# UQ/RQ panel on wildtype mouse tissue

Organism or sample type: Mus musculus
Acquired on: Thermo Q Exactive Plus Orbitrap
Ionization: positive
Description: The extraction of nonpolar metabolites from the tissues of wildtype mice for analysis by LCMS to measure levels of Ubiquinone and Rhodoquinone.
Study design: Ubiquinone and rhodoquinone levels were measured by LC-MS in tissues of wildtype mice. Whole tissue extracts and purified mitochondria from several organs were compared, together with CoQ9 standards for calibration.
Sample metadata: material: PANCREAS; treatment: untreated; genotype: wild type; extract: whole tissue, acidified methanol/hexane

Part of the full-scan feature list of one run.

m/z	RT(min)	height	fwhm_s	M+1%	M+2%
865.762	5.32	2.8e4	4	-	-
839.749	5.32	1.8e4	4	-	-
983.280	5.33	1.4e4	12	-	-
732.558	5.34	1.8e4	4	63	-
844.722	5.35	2.1e4	6	-	-
967.652	5.35	1.8e4	9	-	-
680.667	5.35	1.8e4	12	-	-
870.728	5.36	4.1e4	15	-	-
922.761	5.36	2.7e4	12	-	-
811.606	5.36	2.7e4	12	-	-
693.464	5.36	1.7e4	9	-	-
855.762	5.36	1.7e4	4	-	-
917.705	5.37	3.8e4	7	65	-
907.669	5.37	3.1e4	11	55	-
729.557	5.37	3.0e4	2	-	-
731.413	5.37	2.8e4	4	-	-
730.565	5.37	2.7e4	11	-	-
734.568	5.37	2.4e4	73	53	-
731.559	5.37	2.2e4	5	-	-
933.691	5.37	2.1e4	5	-	-
898.746	5.37	2.0e4	9	-	-
619.431	5.37	1.5e4	39	-	-
935.714	5.38	3.6e4	22	-	-
796.664	5.38	2.2e4	5	-	-
920.716	5.38	2.2e4	7	-	-
860.739	5.38	1.7e4	6	47	-
790.636	5.38	1.7e4	9	-	-
940.789	5.38	1.6e4	5	-	-
812.620	5.38	1.5e4	8	-	-
698.645	5.38	1.4e4	5	-	-
886.752	5.39	4.1e4	3	60	-
904.769	5.39	3.5e4	11	34	-
748.551	5.39	1.7e4	6	-	-
942.791	5.39	1.6e4	6	-	-
914.789	5.40	3.7e4	11	-	-
892.697	5.40	3.6e4	7	-	-
932.802	5.40	2.3e4	7	-	-
930.775	5.40	2.0e4	8	-	-
642.512	5.40	1.9e4	27	-	-
906.786	5.40	1.7e4	5	-	-
836.733	5.41	3.6e4	7	-	-
936.721	5.41	2.9e4	15	-	-
792.558	5.41	1.5e4	16	-	-
757.462	5.42	4.1e4	113	-	-
600.470	5.42	2.9e4	80	-	-
933.677	5.42	2.4e4	10	-	-
939.751	5.42	2.2e4	8	-	-
783.571	5.42	2.0e4	9	-	-
902.696	5.42	1.8e4	15	-	-
938.741	5.42	1.8e4	4	-	-
863.609	5.42	1.8e4	6	-	-
707.476	5.42	1.7e4	23	-	-
855.742	5.42	1.7e4	5	74	-
693.454	5.42	1.6e4	4	-	-
927.728	5.42	1.5e4	9	-	-
797.540	5.42	1.5e4	20	76	-
746.525	5.43	2.7e4	10	-	-
802.485	5.43	2.2e4	9	63	43
785.572	5.43	2.1e4	8	-	-
747.514	5.43	2.0e4	32	-	-
751.513	5.43	1.8e4	4	-	-
679.106	5.43	1.8e4	5	90	-
605.410	5.43	1.6e4	14	-	-
816.661	5.43	1.6e4	9	-	-
742.540	5.44	3.0e4	9	-	-
968.791	5.44	2.9e4	5	87	-
784.578	5.44	2.4e4	14	-	-
973.729	5.44	2.2e4	5	-	-
601.463	5.44	1.7e4	6	36	-
614.482	5.44	1.5e4	6	-	-
743.544	5.45	4.1e4	9	-	-
744.544	5.45	3.4e4	8	-	-
824.597	5.45	3.4e4	3	68	-
916.810	5.45	3.0e4	13	-	-
745.538	5.45	2.7e4	8	-	-
989.702	5.45	2.0e4	6	-	-
635.462	5.45	1.8e4	6	-	-
972.759	5.45	1.4e4	7	-	-
737.554	5.46	3.0e4	34	-	-
611.629	5.46	2.1e4	6	-	-
723.491	5.46	1.7e4	3	-	-
763.600	5.46	1.5e4	8	-	-
918.760	5.47	3.1e4	5	-	-
857.669	5.47	2.1e4	8	-	-
886.702	5.47	1.9e4	7	-	-
918.754	5.48	3.4e4	8	-	-
740.617	5.48	2.3e4	3	-	-
878.755	5.48	1.4e4	7	-	-
944.772	5.49	3.6e4	5	73	-
892.730	5.49	3.4e4	4	-	-
857.676	5.49	1.9e4	7	-	-
787.631	5.49	1.5e4	4	-	-
939.683	5.50	2.9e4	4	-	-
965.694	5.50	2.7e4	4	-	-
714.434	5.50	2.0e4	6	-	-
967.655	5.50	2.0e4	9	-	-
677.485	5.50	1.5e4	6	-	-
786.617	5.50	1.4e4	6	-	-
672.524	5.51	2.2e4	38	-	-
616.465	5.53	2.3e4	196	-	-
